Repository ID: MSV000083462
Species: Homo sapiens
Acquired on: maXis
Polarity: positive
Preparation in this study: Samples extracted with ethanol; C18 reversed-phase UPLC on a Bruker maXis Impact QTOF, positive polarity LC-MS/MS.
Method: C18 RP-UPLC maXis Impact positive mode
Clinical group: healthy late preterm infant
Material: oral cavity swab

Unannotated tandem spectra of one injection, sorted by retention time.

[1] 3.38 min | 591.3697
#m/e  Intensity
87.047  109
89.062  999
90.066  85
131.072  62
133.090  998
134.094  94
177.116  399
267.163  125
275.093  83
337.107  62

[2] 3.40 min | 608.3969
#m/e  Intensity
89.062  339
133.089  518
134.093  45
177.116  207
221.144  43
267.162  999
268.166  136
365.144  167
367.215  41
591.373  77

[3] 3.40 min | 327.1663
#m/e  Intensity
131.052  129
133.068  147
137.063  999
163.078  308
203.064  164
229.079  160
247.091  170
283.127  163
301.139  235
325.204  110

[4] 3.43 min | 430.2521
#m/e  Intensity
84.083  41
99.047  50
102.094  56
115.041  121
123.120  162
159.069  312
216.128  999
217.131  109
242.143  48
430.252  78

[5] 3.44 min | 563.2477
#m/e  Intensity
245.075  155
247.099  159
263.085  268
267.160  51
301.104  393
302.104  49
319.113  999
320.116  157
337.110  89
563.250  44

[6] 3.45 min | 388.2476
#m/e  Intensity
72.084  134
84.083  139
120.084  999
129.105  595
141.105  210
166.090  260
169.101  304
230.155  290
325.194  124
343.242  231

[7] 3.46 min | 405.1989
#m/e  Intensity
86.098  41
107.051  39
136.079  242
161.063  80
163.079  78
167.074  999
168.079  94
181.090  42
193.090  126
219.105  39

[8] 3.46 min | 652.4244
#m/e  Intensity
89.062  546
131.074  80
133.089  999
177.117  387
221.143  96
337.112  757
338.115  183
635.396  199
636.402  76
652.426  106

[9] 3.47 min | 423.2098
#m/e  Intensity
107.052  32
131.052  42
161.064  65
163.079  74
167.074  999
168.077  101
181.089  34
193.090  101
219.106  41

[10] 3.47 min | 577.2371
#m/e  Intensity
167.074  33
261.116  88
265.146  32
267.164  141
291.127  34
307.160  43
337.112  244
338.115  39
365.144  123
577.237  999

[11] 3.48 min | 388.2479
#m/e  Intensity
72.082  126
84.084  170
120.084  999
129.105  615
141.106  210
166.090  259
169.101  307
230.155  309
325.194  125
343.244  172

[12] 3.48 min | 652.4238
#m/e  Intensity
89.062  89
133.089  194
177.116  65
307.158  73
337.112  999
338.116  160
351.190  32

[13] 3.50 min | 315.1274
#m/e  Intensity
105.036  326
149.063  999
150.067  100

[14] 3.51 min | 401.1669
#m/e  Intensity
167.074  276
211.098  999
217.094  218
229.099  173
245.076  190
247.104  133
261.049  112
263.086  163
315.092  121
383.174  234

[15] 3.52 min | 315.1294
#m/e  Intensity
105.036  354
149.063  999
150.067  82
227.064  48
245.075  107
263.086  83

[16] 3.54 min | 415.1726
#m/e  Intensity
189.048  37
209.054  59
227.064  284
245.075  926
246.079  78
263.086  999
264.090  90
281.097  56
415.172  70

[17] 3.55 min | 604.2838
#m/e  Intensity
227.063  79
245.075  307
263.086  698
264.090  67
281.097  49
415.173  999
416.176  194
417.177  53
433.184  51

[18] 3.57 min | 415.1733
#m/e  Intensity
86.099  106
141.106  233
173.062  122
188.076  216
211.113  668
221.127  104
227.064  434
245.074  977
263.086  999
281.098  128

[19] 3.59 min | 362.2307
#m/e  Intensity
73.032  259
80.058  121
89.063  442
105.036  960
124.085  107
133.089  218
137.064  91
163.079  999
164.083  152
177.117  126

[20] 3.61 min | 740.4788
#m/e  Intensity
89.063  468
133.089  999
159.095  440
177.116  362
213.129  299
270.151  558
351.141  408
353.190  425
368.168  390
371.201  579

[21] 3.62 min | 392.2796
#m/e  Intensity
70.068  418
86.099  999
130.089  356
147.116  508
173.132  419
183.153  980
201.129  340
211.150  705
280.171  538
298.181  742

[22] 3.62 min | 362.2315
#m/e  Intensity
86.099  93
105.037  742
106.040  104
163.079  999
164.083  70
172.139  67
181.053  70
233.096  140
345.189  339
346.188  68

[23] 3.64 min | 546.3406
#m/e  Intensity
141.106  301
169.102  999
183.154  186
211.149  372
265.161  223
268.172  468
282.188  421
381.259  146
433.255  349
546.341  230

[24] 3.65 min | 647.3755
#m/e  Intensity
86.099  483
173.133  522
201.128  646
203.071  430
245.192  182
316.158  508
385.180  999
386.184  201
403.192  622
498.267  262

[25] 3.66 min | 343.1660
#m/e  Intensity
86.100  167
105.036  999
106.040  112
137.062  75
154.125  72
163.080  932
170.063  117
172.139  142
181.055  143
341.165  174

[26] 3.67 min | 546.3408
#m/e  Intensity
141.106  309
169.102  999
183.154  164
211.149  366
265.161  213
268.172  425
282.188  387
381.259  124
433.255  312
546.340  195

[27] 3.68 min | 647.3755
#m/e  Intensity
86.099  586
173.133  630
201.129  740
203.071  518
316.158  565
337.112  410
385.181  999
386.183  222
403.191  599
498.266  240

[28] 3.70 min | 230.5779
#m/e  Intensity
77.041  65
95.052  87
105.037  999
106.040  97
149.064  533
150.067  87
160.996  131
179.006  260
197.017  473
215.028  696

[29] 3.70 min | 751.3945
#m/e  Intensity
86.100  364
250.125  999
270.189  401
278.120  536
285.162  453
368.169  394
384.234  619
519.306  356
547.299  480
751.395  627

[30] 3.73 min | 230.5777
#m/e  Intensity
77.041  81
95.052  118
105.037  999
106.040  98
149.064  489
150.068  72
160.996  132
179.006  270
197.017  520
215.029  659
